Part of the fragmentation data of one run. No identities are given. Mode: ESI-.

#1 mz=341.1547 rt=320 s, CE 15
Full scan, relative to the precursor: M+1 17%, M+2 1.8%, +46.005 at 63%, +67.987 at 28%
vs, > 70 %:
262.143
m, 10–30 %:
122.038 135.046 263.145
w, ≤ 10 %:
56.897 139.112 167.872 189.125 191.071 253.018 256.074 263.153 273.168 313.204

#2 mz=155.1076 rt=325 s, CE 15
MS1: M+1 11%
vs, > 70 %:
54.162

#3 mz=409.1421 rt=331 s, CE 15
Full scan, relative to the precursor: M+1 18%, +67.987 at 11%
vs, > 70 %:
409.138
s, 30–70 %:
185.116 191.105 205.084 295.149 409.148
m, 10–30 %:
95.049 135.004 135.045 184.123 197.063 206.084 215.049 235.122 249.108 255.101 273.183 306.059

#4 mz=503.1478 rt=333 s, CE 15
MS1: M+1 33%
vs, > 70 %:
174.955 264.065 492.084
s, 30–70 %:
108.962 136.054 186.934 285.152 302.841 389.097 433.102 461.096
m, 10–30 %:
118.051 129.019 134.015 202.924 305.127 329.087 405.167

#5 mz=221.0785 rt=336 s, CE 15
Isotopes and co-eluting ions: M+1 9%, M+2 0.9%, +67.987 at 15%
vs, > 70 %:
221.077
s, 30–70 %:
175.072
m, 10–30 %:
107.086 124.007 149.056 167.068 171.040 173.060 175.080 195.093

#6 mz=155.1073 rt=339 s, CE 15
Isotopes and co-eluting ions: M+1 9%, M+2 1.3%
vs, > 70 %:
97.282

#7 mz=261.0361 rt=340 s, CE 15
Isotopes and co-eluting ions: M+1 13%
vs, > 70 %:
219.098
s, 30–70 %:
121.029 149.060 149.903 150.054 165.979 175.078 177.028 181.051 188.071 243.880

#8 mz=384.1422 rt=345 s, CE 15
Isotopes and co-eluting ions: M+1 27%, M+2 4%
vs, > 70 %:
384.142
s, 30–70 %:
220.063
w, ≤ 10 %:
79.956 96.959 113.024 124.006 124.010 140.049 205.778 208.025 211.131 221.065 222.059

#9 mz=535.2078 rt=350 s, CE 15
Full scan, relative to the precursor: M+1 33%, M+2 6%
vs, > 70 %:
535.208
w, ≤ 10 %:
73.027 113.023 132.969 169.894 189.153 199.074 302.183 311.162 314.163 329.172 335.208 421.865 462.552 484.455 501.993 520.566 530.829

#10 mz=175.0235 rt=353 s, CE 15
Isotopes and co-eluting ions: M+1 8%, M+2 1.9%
vs, > 70 %:
87.344 102.847

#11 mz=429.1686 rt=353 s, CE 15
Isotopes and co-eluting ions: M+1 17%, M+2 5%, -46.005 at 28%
vs, > 70 %:
347.167
m, 10–30 %:
85.030 96.960 255.159 348.176
w, ≤ 10 %:
73.027 113.023 131.039 151.040 155.107 159.115 169.087 179.134 191.140 209.154 253.179 256.160 429.165

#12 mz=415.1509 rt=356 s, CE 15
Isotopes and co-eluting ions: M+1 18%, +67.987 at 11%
vs, > 70 %:
347.165
m, 10–30 %:
348.168
w, ≤ 10 %:
71.014 75.008 85.030 87.008 113.025 113.029 239.165 263.762 278.858 287.149 323.040 347.828 349.170 369.144 370.077 415.155

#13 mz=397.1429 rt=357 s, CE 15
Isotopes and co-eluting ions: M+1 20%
vs, > 70 %:
318.168
m, 10–30 %:
137.024 148.052 159.116 161.060 217.086 319.171
w, ≤ 10 %:
71.015 113.023 123.044 136.014 175.022 175.079 214.058 216.977 317.129 320.173 335.083

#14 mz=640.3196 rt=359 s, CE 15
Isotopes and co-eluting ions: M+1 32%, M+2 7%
vs, > 70 %:
640.320
m, 10–30 %:
464.293
w, ≤ 10 %:
74.025 85.029 113.024 175.023 402.296 420.303 465.296 466.300 506.302 565.285 578.318 579.328 622.309 623.315

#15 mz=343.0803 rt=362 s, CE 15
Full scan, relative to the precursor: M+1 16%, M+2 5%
vs, > 70 %:
149.060 343.080
s, 30–70 %:
219.137 229.015
m, 10–30 %:
137.060 165.055 220.143 230.016 264.157
w, ≤ 10 %:
136.052 140.110 149.163 150.063 151.075 165.061 231.010 231.060 265.162

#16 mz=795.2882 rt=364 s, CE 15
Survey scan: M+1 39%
vs, > 70 %:
397.144
s, 30–70 %:
113.024 159.117
m, 10–30 %:
159.121 175.026 177.127 193.034 221.117 398.147 541.254
w, ≤ 10 %:
85.029 131.033 157.017 178.131 365.897 393.407 527.242 665.232

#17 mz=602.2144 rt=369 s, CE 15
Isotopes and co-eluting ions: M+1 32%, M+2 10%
vs, > 70 %:
426.187
m, 10–30 %:
262.109 427.191 428.187 602.214
w, ≤ 10 %:
263.113

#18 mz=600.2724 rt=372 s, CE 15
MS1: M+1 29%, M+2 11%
vs, > 70 %:
600.272
w, ≤ 10 %:
96.960 426.186 464.295

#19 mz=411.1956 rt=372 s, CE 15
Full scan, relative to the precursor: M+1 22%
vs, > 70 %:
411.197
s, 30–70 %:
237.147
w, ≤ 10 %:
85.030 95.012 96.962 113.024 129.021 133.010 137.023 151.112 176.099 177.091 179.979 193.041 235.133 238.152 293.133 331.148

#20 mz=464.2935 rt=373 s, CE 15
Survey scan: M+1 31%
vs, > 70 %:
464.294
s, 30–70 %:
275.149
m, 10–30 %:
276.153 290.172
w, ≤ 10 %:
74.025 85.029 85.033 96.960 113.025 121.030 135.044 201.116 291.175 291.854 298.192 333.205 403.296 421.175

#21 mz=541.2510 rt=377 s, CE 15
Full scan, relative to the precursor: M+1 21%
vs, > 70 %:
541.254
w, ≤ 10 %:
85.029 113.024 247.167 275.199 333.203 334.205 335.217 510.235 511.236 522.232

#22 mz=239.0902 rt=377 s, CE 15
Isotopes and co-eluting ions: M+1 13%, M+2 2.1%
vs, > 70 %:
131.086 151.110
s, 30–70 %:
96.068 109.067 120.057 121.064 123.078 159.076 163.074 190.848 197.071 198.111 225.054

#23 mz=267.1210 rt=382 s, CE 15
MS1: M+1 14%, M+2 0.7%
vs, > 70 %:
82.038 139.078 209.154 225.071 225.151
s, 30–70 %:
71.014 128.033 135.046 140.842 151.037 188.080 190.130 218.050 219.111 223.171 251.125 251.160 253.081

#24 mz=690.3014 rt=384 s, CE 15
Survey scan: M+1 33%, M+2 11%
vs, > 70 %:
514.274 690.302
m, 10–30 %:
515.278
w, ≤ 10 %:
516.276

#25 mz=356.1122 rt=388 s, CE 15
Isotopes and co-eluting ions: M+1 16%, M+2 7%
vs, > 70 %:
276.157
s, 30–70 %:
356.112
m, 10–30 %:
277.161
w, ≤ 10 %:
122.038 135.046 164.084 191.072 278.165

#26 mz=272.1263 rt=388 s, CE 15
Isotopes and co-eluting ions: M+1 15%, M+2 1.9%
vs, > 70 %:
272.126
s, 30–70 %:
159.045
m, 10–30 %:
230.116
w, ≤ 10 %:
113.042 115.054 135.045 145.030 146.036 146.041 148.051 160.045 160.050 161.049 161.060 171.046 187.038 204.099 228.102

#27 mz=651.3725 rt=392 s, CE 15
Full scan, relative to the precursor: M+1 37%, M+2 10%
vs, > 70 %:
651.373
w, ≤ 10 %:
51.973 136.144 158.117 202.070 272.305 299.221 406.362 448.299 551.073 563.798 576.338 577.344 598.063 609.353 610.371 613.454

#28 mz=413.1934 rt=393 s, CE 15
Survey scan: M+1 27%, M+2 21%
vs, > 70 %:
413.194
s, 30–70 %:
96.960
m, 10–30 %:
85.030 237.148 239.164
w, ≤ 10 %:
95.013 133.013 155.108 193.123 195.102 195.992 237.143 240.162 241.142 306.171 356.102 369.122 369.167

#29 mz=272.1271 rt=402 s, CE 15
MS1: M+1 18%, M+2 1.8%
vs, > 70 %:
159.045 203.065 272.126
s, 30–70 %:
203.070
m, 10–30 %:
131.049 135.061 160.048 187.040 188.044 207.101
w, ≤ 10 %:
93.035 128.035 135.045 185.183 204.072 211.077 221.079 231.098

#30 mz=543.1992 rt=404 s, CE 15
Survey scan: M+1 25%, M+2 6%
vs, > 70 %:
337.074
s, 30–70 %:
543.198
m, 10–30 %:
338.078
w, ≤ 10 %:
85.030 99.010 101.026 113.024 161.132 193.035 235.045 265.055 295.063 339.080 355.085 411.687

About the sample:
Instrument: Waters SYNAPT G2-S
